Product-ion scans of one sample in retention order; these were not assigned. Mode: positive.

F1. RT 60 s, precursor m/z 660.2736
# m/e|Rel. Int.
97.0283|33.2
200.1312|45.8
218.1387|46.6
228.1280|30.2
246.1363|100.0
247.1334|21.8
378.1759|37.5
389.1257|12.4
528.2255|11.4
596.2515|17.4

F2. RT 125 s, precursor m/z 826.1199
# m/e|Rel. Int.
188.0706|28.1
189.0722|6.7
205.0978|15.6
540.0061|7.9
622.0308|100.0
623.0306|17.5
624.0364|4.5

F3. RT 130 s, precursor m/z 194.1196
# m/e|Rel. Int.
107.0492|33.5
135.0434|100.0
136.0471|14.8
136.9309|11.5
152.0892|6.3
152.9044|6.8
154.9426|7.2
155.0915|8.8
180.9147|6.4
188.9251|20.2

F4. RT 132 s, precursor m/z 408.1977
# m/e|Rel. Int.
110.0730|27.7
126.0550|21.3
129.1010|24.4
165.0662|22.4
175.1200|33.5
188.0707|100.0
189.0681|28.5
211.1016|17.5
237.1241|28.2
279.1383|29.4

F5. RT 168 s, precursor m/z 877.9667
# m/e|Rel. Int.
102.0512|10.6
173.1284|12.2
422.2047|100.0
423.2040|27.6
535.2917|30.5
536.2872|11.3
608.3478|9.4
610.3140|12.4
610.8303|16.4
651.7543|10.3

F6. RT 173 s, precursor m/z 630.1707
# m/e|Rel. Int.
129.0560|18.7
147.0641|12.9
303.0855|100.0
304.0891|14.1
325.0762|26.6
331.0976|82.0
395.0618|17.6
401.0824|12.1
476.1147|41.4
487.1079|12.5

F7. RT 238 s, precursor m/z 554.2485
# m/e|Rel. Int.
229.1627|3.3
290.0301|2.7
457.4448|2.8
484.2016|2.8
500.2169|3.0
518.2184|3.4
536.2288|10.1
537.2355|6.5
538.2873|2.6
554.2463|100.0

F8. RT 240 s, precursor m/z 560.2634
# m/e|Rel. Int.
130.0508|2.9
224.0094|2.7
293.2231|3.0
319.1542|2.8
480.8924|2.9
554.2361|3.3
556.2524|3.8
557.2473|3.4
558.2339|5.5
560.2616|100.0

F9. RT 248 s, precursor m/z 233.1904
# m/e|Rel. Int.
105.0699|14.2
120.0833|10.0
133.0710|11.5
160.9043|10.4
167.9548|9.3
168.0562|9.7
201.1368|9.7
217.1590|79.9
221.8974|10.0
233.1929|100.0

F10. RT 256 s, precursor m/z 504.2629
# m/e|Rel. Int.
99.9877|4.2
176.0566|3.7
293.1962|3.7
314.2968|4.0
324.9398|4.5
325.0405|3.9
378.8840|3.9
420.0904|4.0
486.2494|7.9
504.2622|100.0

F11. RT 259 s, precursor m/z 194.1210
# m/e|Rel. Int.
79.0571|5.5
107.0481|24.9
108.0848|5.5
118.9192|7.6
124.9207|7.2
135.0435|100.0
136.0522|5.6
158.9800|5.6
180.9129|6.1
187.9390|5.6

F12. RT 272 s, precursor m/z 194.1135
# m/e|Rel. Int.
83.9538|8.7
104.0618|7.9
107.0494|43.6
108.0528|16.5
116.9723|6.2
118.9245|6.6
133.9274|5.6
135.0442|100.0
138.0379|5.7
178.9928|7.6

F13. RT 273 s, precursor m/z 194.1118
# m/e|Rel. Int.
92.8997|8.5
99.0413|7.9
107.0504|25.6
116.0027|15.8
118.0468|6.4
129.9544|9.3
135.0448|100.0
152.9031|10.0
181.0686|6.5
188.9505|9.2

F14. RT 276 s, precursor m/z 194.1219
# m/e|Rel. Int.
79.0580|5.6
82.9330|5.3
84.9600|11.1
92.8997|5.2
107.0502|67.0
125.9641|5.8
135.0440|100.0
136.0477|8.0
151.0862|5.8
170.9137|10.6

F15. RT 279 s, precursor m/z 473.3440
# m/e|Rel. Int.
87.1028|9.4
158.9978|9.5
221.1075|8.0
233.0651|9.0
241.1084|8.0
252.0335|10.1
288.0698|8.9
368.9654|9.9
395.8603|8.5
473.3428|100.0

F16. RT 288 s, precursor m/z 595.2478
# m/e|Rel. Int.
322.8761|12.8
331.2209|14.1
334.9987|17.8
372.3375|12.6
469.1191|13.1
518.2067|100.0
519.2127|18.2
536.2198|30.6
538.2534|11.5
556.2791|13.1

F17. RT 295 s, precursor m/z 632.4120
# m/e|Rel. Int.
355.2634|100.0
356.2663|30.6
373.2728|20.6
374.2768|5.0
431.2764|7.2
447.2401|17.8
448.2444|5.5
465.2521|24.2
466.2581|7.6
483.2633|4.9

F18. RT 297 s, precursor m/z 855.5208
# m/e|Rel. Int.
91.0535|10.3
355.2625|22.8
414.3078|10.0
431.2677|13.0
447.2452|72.4
449.2559|9.6
465.2491|83.7
466.2548|32.1
483.2641|30.4
855.5266|100.0

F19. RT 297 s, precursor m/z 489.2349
# m/e|Rel. Int.
245.1510|20.9
355.2594|23.3
411.2190|20.4
429.2338|28.1
431.2777|43.3
447.2437|53.5
453.2566|61.9
454.2613|15.9
465.2559|100.0
483.2535|24.5

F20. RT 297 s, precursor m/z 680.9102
# m/e|Rel. Int.
319.2466|5.4
355.2624|100.0
356.2696|29.0
373.2730|34.0
391.2883|6.1
447.2428|9.8
465.2566|19.4
467.2211|6.2
545.2225|11.5
651.4011|8.2

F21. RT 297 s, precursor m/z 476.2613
# m/e|Rel. Int.
355.2600|100.0
356.2668|58.9
373.2681|12.0
421.6541|10.8
427.1799|9.5
429.2322|19.7
432.2872|10.4
447.2452|69.0
465.2542|63.7
466.2570|25.2

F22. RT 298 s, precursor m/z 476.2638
# m/e|Rel. Int.
213.1634|6.4
355.2630|100.0
356.2689|32.0
411.2310|7.4
432.2815|19.8
447.2375|38.3
448.2453|12.5
456.2448|8.3
465.2490|57.7
466.2519|16.4

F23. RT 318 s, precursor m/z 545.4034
# m/e|Rel. Int.
149.0201|14.7
260.9742|13.3
269.9473|13.3
294.0102|14.4
327.1595|14.7
387.1846|14.4
388.7869|16.3
407.0012|13.6
515.2582|13.9
545.4058|100.0

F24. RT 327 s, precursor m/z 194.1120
# m/e|Rel. Int.
79.0533|7.9
107.0484|60.9
124.9584|11.8
134.9243|8.4
135.0435|100.0
136.0473|8.4
140.9545|8.6
160.9640|16.1
168.9504|8.8
181.9521|10.1

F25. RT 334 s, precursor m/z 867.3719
# m/e|Rel. Int.
251.1221|7.4
381.2643|11.5
434.7328|7.6
453.1644|100.0
454.1687|18.4
455.1840|10.5
462.9302|7.6
488.9526|7.1
489.0296|7.0
756.3688|6.9

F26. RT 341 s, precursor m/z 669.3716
# m/e|Rel. Int.
180.0248|11.2
200.9084|11.6
311.2209|11.2
330.9290|11.2
391.3101|17.4
421.0440|13.1
430.2517|10.9
453.9589|12.4
477.5079|11.2
669.3701|100.0

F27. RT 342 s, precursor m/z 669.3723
# m/e|Rel. Int.
84.0799|12.7
274.9160|14.3
280.8407|11.8
420.8662|15.6
431.2502|11.0
473.9901|10.7
494.8708|11.0
556.8013|13.4
589.1803|10.7
669.3727|100.0

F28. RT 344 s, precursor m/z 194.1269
# m/e|Rel. Int.
107.0494|30.8
108.0532|25.6
113.9657|9.9
135.0449|100.0
136.0480|9.9
145.8895|9.1
152.9828|9.9
154.9680|9.1
176.0704|10.9
188.9258|17.5

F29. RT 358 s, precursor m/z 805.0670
# m/e|Rel. Int.
357.2789|6.4
415.2819|100.0
416.2854|24.1
433.2927|13.9
608.4211|5.3
608.9218|4.2

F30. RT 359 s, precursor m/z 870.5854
# m/e|Rel. Int.
306.2761|11.6
337.2739|92.8
338.2759|28.2
358.2816|7.9
460.2841|23.7
461.2788|12.2
473.2433|9.6
475.2392|24.6
478.2914|100.0
479.2972|22.0

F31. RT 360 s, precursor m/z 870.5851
# m/e|Rel. Int.
337.2762|94.2
338.2757|23.7
339.2809|11.9
417.2362|11.6
460.2857|41.9
461.2856|18.7
475.2400|24.3
475.7910|15.4
478.2950|100.0
479.2986|37.2

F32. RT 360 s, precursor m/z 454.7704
# m/e|Rel. Int.
161.1307|8.3
235.1708|8.4
357.2791|44.4
358.2764|9.3
415.2805|100.0
416.2827|28.5
431.2515|6.4
433.2887|11.7
437.2706|6.3
449.2536|8.9

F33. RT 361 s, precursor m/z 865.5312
# m/e|Rel. Int.
80.9478|22.0
437.2692|13.7
473.2386|100.0
475.2381|48.1
475.7845|20.3
476.2998|27.5
478.3066|15.6
502.3263|13.0
627.8934|12.7
666.6349|11.7

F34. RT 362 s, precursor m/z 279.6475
# m/e|Rel. Int.
104.1090|56.5
112.9910|64.6
162.9439|11.0
184.0726|100.0
192.9537|29.2
210.9668|27.6
224.1033|12.6
234.1413|10.8
240.0309|11.4
240.0999|18.5

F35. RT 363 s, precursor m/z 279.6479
# m/e|Rel. Int.
86.0983|15.4
104.1084|54.6
112.9917|32.7
131.0025|18.7
172.9536|14.5
184.0729|100.0
198.9682|13.1
216.9755|13.5
234.1372|12.8
240.1009|21.1

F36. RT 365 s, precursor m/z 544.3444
# m/e|Rel. Int.
86.0950|11.1
104.1062|53.2
146.9806|13.4
184.0724|36.0
333.2410|12.2
337.2755|19.8
404.8561|12.3
415.2874|14.2
483.2494|100.0
484.2505|29.3

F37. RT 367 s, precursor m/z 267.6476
# m/e|Rel. Int.
104.1072|61.2
125.0037|62.5
153.0186|67.5
182.9899|58.7
184.0776|91.3
186.1179|62.5
186.2199|100.0
213.1416|73.7
226.2548|63.8
259.1064|56.2

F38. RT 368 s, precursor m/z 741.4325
# m/e|Rel. Int.
85.1040|8.6
146.9833|10.8
289.1247|7.7
339.1009|9.1
437.1912|8.0
483.2636|8.0
518.3291|7.7
622.0162|7.9
738.5085|7.6
741.4274|100.0

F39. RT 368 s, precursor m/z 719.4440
# m/e|Rel. Int.
184.0741|100.0
249.0196|12.5
257.9907|14.5
262.0884|12.5
340.9335|16.0
341.1498|28.5
413.2045|35.9
425.0174|12.9
518.3273|13.1
566.1974|13.1

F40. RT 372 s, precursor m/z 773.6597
# m/e|Rel. Int.
97.1031|10.9
113.9628|13.4
124.9973|12.9
184.0732|100.0
372.1030|11.4
374.7798|12.4
513.0472|12.4
520.0868|14.1
626.9562|13.1
732.8685|12.4

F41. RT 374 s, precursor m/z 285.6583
# m/e|Rel. Int.
84.0480|41.7
170.9949|50.5
184.0702|60.2
211.0363|53.4
218.8726|100.0
225.1174|55.3
226.0170|44.7
228.9749|55.3
261.0677|55.3
273.0010|49.5

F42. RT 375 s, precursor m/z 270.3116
# m/e|Rel. Int.
98.0578|25.9
109.1037|18.9
124.0852|20.1
186.2222|100.0
186.8854|25.5
187.2206|19.3
213.1361|22.0
215.1432|22.4
252.0653|18.5
255.2522|18.9

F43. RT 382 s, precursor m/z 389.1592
# m/e|Rel. Int.
149.0234|24.2
211.0237|31.6
229.0351|66.2
247.0451|100.0
248.0472|29.4
287.0550|38.4
289.0520|15.1
305.0678|29.1
306.0638|13.3
323.0806|59.1

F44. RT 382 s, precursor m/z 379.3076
# m/e|Rel. Int.
80.9472|8.7
136.9345|5.1
182.0841|4.4
193.0972|4.4
197.0800|5.4
201.0500|4.6
234.8919|4.8
264.2705|4.6
346.8210|4.6
379.3118|100.0

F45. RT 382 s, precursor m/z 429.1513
# m/e|Rel. Int.
133.0642|12.8
161.0598|14.4
172.0782|21.1
221.0747|13.6
236.0690|16.4
249.0715|12.8
310.9389|13.1
311.2917|100.0
312.3021|54.7
343.0319|13.1

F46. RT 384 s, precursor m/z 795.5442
# m/e|Rel. Int.
184.0734|22.2
186.0758|10.6
346.7869|8.5
390.8873|8.1
521.5070|8.8
536.5184|8.1
538.5224|16.9
539.5156|10.3
540.4947|8.3
795.5487|100.0

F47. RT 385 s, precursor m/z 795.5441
# m/e|Rel. Int.
86.0978|24.2
115.9628|15.0
184.0726|87.4
390.8874|14.7
457.9516|11.6
465.2875|14.4
503.7795|12.4
538.5322|19.3
612.5677|19.3
795.5486|100.0

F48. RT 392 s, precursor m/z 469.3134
# m/e|Rel. Int.
182.0648|9.3
215.9373|7.8
235.0440|8.8
264.2130|9.4
304.0366|8.6
312.1287|9.4
331.8154|12.0
397.2566|48.8
399.2736|11.4
469.3140|100.0

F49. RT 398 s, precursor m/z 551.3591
# m/e|Rel. Int.
109.1073|6.1
111.1052|5.4
184.0729|19.6
248.8690|5.7
315.2693|7.3
344.8318|6.6
345.2356|9.9
464.3130|5.7
487.3261|7.8
551.3574|100.0

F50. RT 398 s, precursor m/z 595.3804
# m/e|Rel. Int.
121.0290|7.1
127.0055|7.0
184.0736|21.1
252.8724|6.9
309.2918|6.6
381.3298|6.7
403.3278|6.9
409.1094|6.2
593.3037|6.9
595.3810|100.0

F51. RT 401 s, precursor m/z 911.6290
# m/e|Rel. Int.
184.0729|6.5
184.8903|9.6
242.9418|6.2
264.2641|14.0
391.1313|9.1
498.2933|6.5
625.3019|6.4
767.5585|10.1
869.8446|6.8
911.6289|100.0

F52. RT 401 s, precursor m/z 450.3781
# m/e|Rel. Int.
86.0949|17.7
145.1207|43.6
184.0734|100.0
190.0635|15.5
194.0468|28.1
195.0627|15.8
221.1162|18.1
245.0836|15.5
287.1238|21.3
448.3078|18.1

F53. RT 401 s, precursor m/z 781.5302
# m/e|Rel. Int.
146.9774|27.5
184.0749|17.6
239.2345|13.6
579.5272|15.3
598.5557|14.6
601.5228|18.0
723.5511|17.1
725.5055|18.2
726.5122|19.9
781.5259|100.0

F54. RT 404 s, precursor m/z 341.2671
# m/e|Rel. Int.
83.0855|13.7
85.1023|10.7
93.0698|7.4
95.0836|12.6
97.1006|9.2
98.1051|7.6
107.0855|8.6
164.1509|7.3
285.2086|6.7
341.2647|100.0

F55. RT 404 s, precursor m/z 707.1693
# m/e|Rel. Int.
184.0733|100.0
185.0823|8.1
566.5415|4.9
707.1698|57.1

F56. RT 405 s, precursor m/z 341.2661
# m/e|Rel. Int.
81.0719|11.0
95.0873|10.8
97.0650|8.5
108.0929|8.1
142.1204|13.6
149.1339|8.0
163.1048|8.1
298.2776|14.0
338.3424|13.1
341.2664|100.0

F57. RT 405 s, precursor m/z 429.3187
# m/e|Rel. Int.
90.9765|13.5
121.1000|14.1
157.0511|7.0
161.0171|8.0
184.0730|13.5
185.8857|7.1
231.0296|8.2
306.0855|6.6
314.2108|9.4
429.3166|100.0

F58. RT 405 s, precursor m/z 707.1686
# m/e|Rel. Int.
184.0740|100.0
186.0793|5.6
707.1678|43.2

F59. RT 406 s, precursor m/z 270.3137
# m/e|Rel. Int.
105.0709|3.5
115.9683|5.1
125.0975|3.4
136.0647|4.0
185.2111|3.8
186.2213|31.2
187.2250|6.2
228.1225|3.8
254.2492|9.7
270.3167|100.0

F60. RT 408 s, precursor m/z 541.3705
# m/e|Rel. Int.
184.0788|7.8
218.9908|7.6
224.9188|9.2
264.2745|11.3
407.2387|14.1
421.1789|7.6
469.3166|20.3
470.3141|9.8
480.3318|8.2
541.3754|100.0

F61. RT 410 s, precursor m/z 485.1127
# m/e|Rel. Int.
90.9739|13.4
168.0799|20.2
175.1268|12.0
194.0611|11.8
240.2283|10.9
400.7970|13.0
466.3787|23.1
483.3013|14.9
483.5287|11.8
485.1118|100.0

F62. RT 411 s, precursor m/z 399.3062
# m/e|Rel. Int.
115.9638|6.1
121.0681|9.0
124.9994|10.5
138.1292|6.0
158.9903|6.0
180.9397|6.2
184.0745|15.5
264.2693|6.8
325.1421|5.7
399.3084|100.0

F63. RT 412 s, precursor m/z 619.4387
# m/e|Rel. Int.
331.9512|20.0
351.9579|13.7
393.9711|39.8
413.9763|21.4
455.9868|20.6
475.9966|24.1
477.9909|42.3
540.0069|100.0
558.0172|36.6
619.4358|56.1

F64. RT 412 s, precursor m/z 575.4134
# m/e|Rel. Int.
132.0106|6.1
163.0228|4.1
198.9592|5.3
221.1164|3.9
223.1325|5.3
293.2983|5.4
306.1787|3.8
358.8993|4.6
573.3420|6.8
575.4138|100.0

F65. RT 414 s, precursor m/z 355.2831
# m/e|Rel. Int.
85.1011|6.0
109.1110|5.9
115.0565|9.9
119.0855|6.2
121.1031|6.0
144.1002|7.9
179.1083|8.4
242.8534|6.9
284.2945|6.9
355.2814|100.0

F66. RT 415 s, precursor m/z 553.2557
# m/e|Rel. Int.
83.0606|2.5
184.0749|5.6
268.2740|2.3
311.2854|2.6
372.2314|2.5
419.1715|4.3
550.6295|8.2
551.5073|3.0
551.6276|8.6
553.2555|100.0

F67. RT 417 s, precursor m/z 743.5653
# m/e|Rel. Int.
86.0953|0.6
104.1074|0.8
146.9797|1.2
184.0728|5.0
185.0764|0.6
529.3786|0.6
683.5012|0.8
684.4977|0.8
740.5993|0.6
743.5648|100.0

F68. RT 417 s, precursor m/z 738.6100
# m/e|Rel. Int.
145.1237|100.0
146.1262|14.2
184.0726|74.9
310.2747|10.4
539.5361|10.5
559.5075|23.8
673.4979|11.6
691.5120|13.6
735.5023|22.9
736.5240|24.0

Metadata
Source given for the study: multiple bacteria species
Instrument: maXis
Strain: Stomatobaculum longum ACC2
Time: 72 h anaerobic incubation
Method: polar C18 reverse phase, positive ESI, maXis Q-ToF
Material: bacterial culture
Medium: fecal culture medium with bile salts
Extract: methanol
Data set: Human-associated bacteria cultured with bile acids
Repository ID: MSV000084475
